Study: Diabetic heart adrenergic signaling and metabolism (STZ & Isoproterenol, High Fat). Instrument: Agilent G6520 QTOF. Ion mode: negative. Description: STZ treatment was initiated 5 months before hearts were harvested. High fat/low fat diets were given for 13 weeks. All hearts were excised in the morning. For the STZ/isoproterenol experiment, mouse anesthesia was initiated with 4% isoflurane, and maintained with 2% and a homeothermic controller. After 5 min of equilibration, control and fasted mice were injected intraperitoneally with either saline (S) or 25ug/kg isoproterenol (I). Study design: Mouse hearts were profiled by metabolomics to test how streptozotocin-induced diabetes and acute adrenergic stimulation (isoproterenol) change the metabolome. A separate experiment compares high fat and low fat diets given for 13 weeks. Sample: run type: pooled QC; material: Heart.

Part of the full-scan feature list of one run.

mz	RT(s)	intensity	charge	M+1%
197.947	1182	1.1e3	-	-
171.057	1182	9.8e2	-	-
365.913	1182	9.3e2	-	-
198.944	1183	4.0e3	1	18
366.911	1183	3.4e3	-	-
287.940	1183	2.4e3	-	-
336.884	1183	1.7e3	1	25
444.888	1183	9.7e2	-	-
693.039	1183	9.1e2	-	-
259.909	1183	8.5e2	-	-
270.927	1184	2.1e3	-	-
307.064	1184	1.6e3	-	-
348.899	1184	1.4e3	-	-
138.933	1184	1.2e3	-	-
672.062	1184	8.8e2	-	-
461.252	1185	1.6e3	1	33
396.848	1185	1.0e3	-	-
508.090	1185	8.5e2	-	-
455.079	1186	2.4e3	1	29
312.896	1186	9.6e2	-	-
258.909	1187	3.3e3	-	-
208.924	1188	3.5e3	-	-
233.913	1188	2.7e3	-	-
194.900	1188	2.2e3	-	-
234.909	1188	2.2e3	-	-
210.923	1188	1.8e3	-	-
247.034	1188	1.5e3	-	-
364.874	1188	1.3e3	-	-
310.888	1188	1.1e3	-	-
134.887	1188	1.0e3	-	-
234.911	1189	2.6e3	-	-
292.879	1189	2.2e3	-	-
580.025	1189	1.3e3	-	-
643.093	1189	1.3e3	1	44
214.904	1189	1.2e3	-	-
196.894	1189	1.1e3	-	-
272.872	1190	1.4e3	-	-
194.897	1192	2.0e3	-	-
200.974	1192	8.6e2	-	-
324.933	1193	1.1e3	-	-
